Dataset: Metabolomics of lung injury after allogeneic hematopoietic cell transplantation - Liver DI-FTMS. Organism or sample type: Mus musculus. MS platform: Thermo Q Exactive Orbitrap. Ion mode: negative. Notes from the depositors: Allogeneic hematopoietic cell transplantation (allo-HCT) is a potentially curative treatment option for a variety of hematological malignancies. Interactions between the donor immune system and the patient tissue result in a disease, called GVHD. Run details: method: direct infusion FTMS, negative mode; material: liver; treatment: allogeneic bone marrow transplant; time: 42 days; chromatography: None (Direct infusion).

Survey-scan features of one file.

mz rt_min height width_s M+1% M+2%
216.082 1.15 9.3e5 22 - -
829.553 1.15 9.9e4 38 - -
1588.682 1.24 1.2e5 70 - -
467.312 1.24 9.7e4 97 - -
758.556 1.24 9.2e4 22 - -
843.519 1.42 2.9e5 86 - -
1490.799 1.42 1.1e5 27 - -
793.503 1.69 4.0e5 22 - -
819.520 1.87 1.3e6 194 - -
795.520 1.87 5.5e5 22 - -
797.517 1.87 1.2e5 54 - -
886.554 1.96 2.0e6 102 - -
768.547 1.96 3.0e5 75 - -
1486.809 1.96 1.9e5 307 - -
1586.803 1.96 1.4e5 301 - -
1219.821 1.96 1.2e5 92 - -
828.589 1.96 1.1e5 48 - -
716.516 1.96 1.1e5 65 - -
1388.695 1.96 1.0e5 361 - -
1053.835 1.96 9.3e4 70 - -
1352.813 2.05 6.3e5 361 25 -
774.531 2.05 3.2e5 188 - -
824.577 2.05 3.1e5 307 - -
1453.810 2.05 1.7e5 296 - -
1319.814 2.05 1.5e5 307 - -
872.577 2.05 1.1e5 156 - -
820.855 2.05 1.1e5 210 - -
1441.804 2.05 9.7e4 86 - -
1487.695 2.05 9.5e4 97 - -
216.082 2.14 8.9e5 65 - -
1418.805 2.14 6.0e5 361 - -
793.504 2.14 4.5e5 27 - -
770.535 2.14 4.3e5 75 - -
894.726 2.14 1.6e5 355 - -
1153.829 2.14 1.3e5 355 - -
833.520 2.14 9.3e4 32 - -
920.848 2.14 9.1e4 70 - -
219.176 2.23 1.3e6 54 - -
1253.823 2.31 1.4e5 350 - -
1450.795 2.31 1.1e5 92 - -
1485.800 2.40 1.1e5 285 - -
920.335 2.40 9.3e4 43 - -
1419.809 2.49 1.7e5 355 - -
1184.815 2.49 1.1e5 97 - -
891.722 2.58 2.0e5 59 - -
823.574 2.67 5.0e5 183 - -
742.540 2.67 2.7e5 75 - -
828.584 2.67 1.3e5 178 75 80
895.732 2.67 1.2e5 54 - -
852.589 2.67 1.1e5 102 - -
920.748 2.67 1.1e5 48 - -
219.176 2.76 1.4e6 54 - -
845.566 2.76 5.2e5 38 - -
913.707 2.76 8.5e4 27 - -
898.746 2.85 8.5e4 32 - -
533.313 3.03 8.9e4 70 - -
793.504 3.12 3.9e5 188 - -
770.535 3.12 3.8e5 38 - -
842.507 3.12 2.7e5 70 - -
1585.794 3.12 1.4e5 301 - -
778.552 3.12 1.2e5 32 - -
1184.815 3.12 1.1e5 102 - -
753.539 3.12 1.0e5 32 - -
874.543 3.12 9.5e4 27 - -
792.492 3.12 9.3e4 22 - -
773.564 3.12 8.7e4 38 - -
810.600 3.21 8.2e4 65 - -
173.442 3.30 1.8e5 97 - -
794.554 3.30 9.6e4 70 - -
321.238 3.30 8.9e4 70 - -
745.533 3.39 9.8e4 258 - -
744.547 3.39 9.3e4 296 - -
914.711 3.39 8.6e4 32 - -
829.593 3.48 9.9e4 70 - -
216.082 3.57 9.3e5 75 - -
288.976 3.66 1.5e5 215 - -
853.576 3.66 1.0e5 102 - -
188.982 3.75 3.8e6 194 - -
818.540 3.75 5.6e5 54 - -
238.979 3.75 3.5e5 178 - -
742.540 3.75 3.1e5 145 48 33
304.970 3.75 1.4e5 151 - -
852.590 3.75 1.2e5 145 - -
745.551 3.75 1.1e5 280 - -
829.577 3.75 1.0e5 280 - -
1422.697 3.75 9.6e4 318 - -
913.707 3.75 8.9e4 27 - -
768.547 3.84 3.2e5 307 - -
254.974 3.84 2.5e5 178 - -
891.722 3.84 2.3e5 48 - -
803.570 3.84 2.3e5 162 - -
895.735 3.84 1.4e5 54 - -
828.590 3.84 1.3e5 194 - -
851.587 3.84 1.2e5 102 - -
920.749 3.84 9.8e4 43 - -
893.738 3.84 9.8e4 81 - -
807.592 3.84 9.6e4 22 - -
531.306 3.84 8.5e4 48 - -
795.519 3.93 3.8e5 38 - -
824.542 3.93 1.6e5 70 - -
770.536 4.02 3.6e5 54 - -
753.539 4.02 1.2e5 38 - -
573.486 4.02 1.1e5 70 - -
1254.714 4.02 1.1e5 388 - -
827.547 4.02 1.0e5 48 - -
685.593 4.02 9.5e4 54 - -
1522.691 4.02 8.4e4 38 - -
886.555 4.11 1.6e6 162 - -
817.504 4.11 1.4e6 113 - -
771.520 4.11 6.2e5 65 - -
773.535 4.11 3.0e5 86 - -
846.530 4.11 1.2e5 97 - -
723.480 4.11 1.1e5 113 - -
685.611 4.11 1.1e5 350 - -
768.511 4.11 1.1e5 43 - -
797.517 4.11 1.0e5 32 - -
1568.775 4.11 9.9e4 248 - -
255.233 4.11 9.5e4 32 - -
812.537 4.11 8.8e4 38 - -
872.576 4.11 8.8e4 65 - -
656.503 4.11 8.7e4 113 - -
1224.820 4.11 8.5e4 54 - -
829.567 4.20 9.6e4 172 - -
1220.712 4.20 8.6e4 226 - -
716.516 4.29 9.6e4 248 - -
863.540 4.47 9.4e4 65 - -
770.536 4.56 3.2e5 65 - -
839.488 4.56 1.0e5 70 - -
792.492 4.56 8.6e4 54 - -
792.556 4.56 8.5e4 215 - -
851.585 4.65 1.3e5 43 - -
216.082 4.74 8.3e5 54 - -
1074.827 4.74 1.2e5 350 - -
829.593 4.74 9.5e4 27 - -
1441.804 4.74 8.2e4 188 - -
895.733 4.83 1.3e5 92 - -
898.746 4.92 8.5e4 48 - -
203.082 5.01 1.2e6 269 - -
1053.835 5.01 7.5e4 27 - -
774.567 5.01 7.2e4 135 - -
892.726 5.10 1.8e5 205 - -
1588.682 5.10 1.1e5 345 - -
743.535 5.10 9.8e4 258 - -
1487.695 5.10 9.5e4 205 - -
821.632 5.10 7.9e4 54 - -
836.537 5.10 7.4e4 43 - -
771.520 5.19 4.3e5 59 - -
803.574 5.19 2.4e5 38 - -
1141.822 5.19 1.5e5 388 - -
651.477 5.19 1.1e5 328 - -
1590.793 5.19 1.1e5 172 - -
853.576 5.19 1.0e5 70 - -
628.480 5.19 9.9e4 307 - -
794.554 5.19 9.0e4 118 - -
830.596 5.19 8.6e4 86 - -
1454.702 5.19 8.4e4 118 - -
810.602 5.19 8.1e4 70 - -
795.520 5.28 2.6e5 75 - -
1324.814 5.28 1.2e5 377 - -
1390.805 5.28 1.2e5 264 - -
1286.704 5.28 1.1e5 253 - -
1224.820 5.28 9.9e4 108 - -
829.593 5.28 8.8e4 32 - -
827.547 5.28 7.4e4 32 - -
573.486 5.37 8.9e4 32 - -
1219.821 5.37 8.6e4 48 - -
287.142 5.63 9.4e4 140 - -
685.593 5.63 8.1e4 75 - -
723.518 5.63 7.2e4 65 - -
152.312 5.63 6.8e4 86 - -
793.536 5.72 1.4e6 81 - -
216.082 5.72 8.5e5 27 - -
823.574 5.72 4.4e5 75 - -
770.536 5.72 2.6e5 97 - -
742.540 5.72 2.4e5 70 - -
766.523 5.81 4.4e5 32 - -
769.551 5.81 2.2e5 167 - -
918.741 5.81 1.1e5 242 - -
1587.689 5.81 8.8e4 156 - -
1322.703 5.81 7.8e4 156 - -
582.948 5.90 8.7e4 54 - -
1450.796 5.90 7.8e4 65 - -
746.536 5.90 7.1e4 81 - -
822.575 5.99 3.0e5 22 - -
804.574 5.99 2.1e5 75 - -
898.745 5.99 1.0e5 32 - -
1524.802 6.08 6.7e4 92 - -
216.082 6.17 9.4e5 129 10 -
235.171 6.17 2.0e5 156 - -
824.570 6.26 2.6e5 118 - -
808.592 6.26 1.4e5 302 - -
1107.820 6.26 6.0e4 27 - -
890.710 6.35 1.7e5 38 - -
820.855 6.35 8.4e4 65 - -
853.593 6.44 6.7e4 38 - -
868.564 6.62 3.2e5 54 - -
742.540 6.62 2.3e5 43 - -
918.731 6.62 1.2e5 361 - -
554.303 6.62 6.7e4 32 - -
830.596 6.71 8.4e4 48 - -
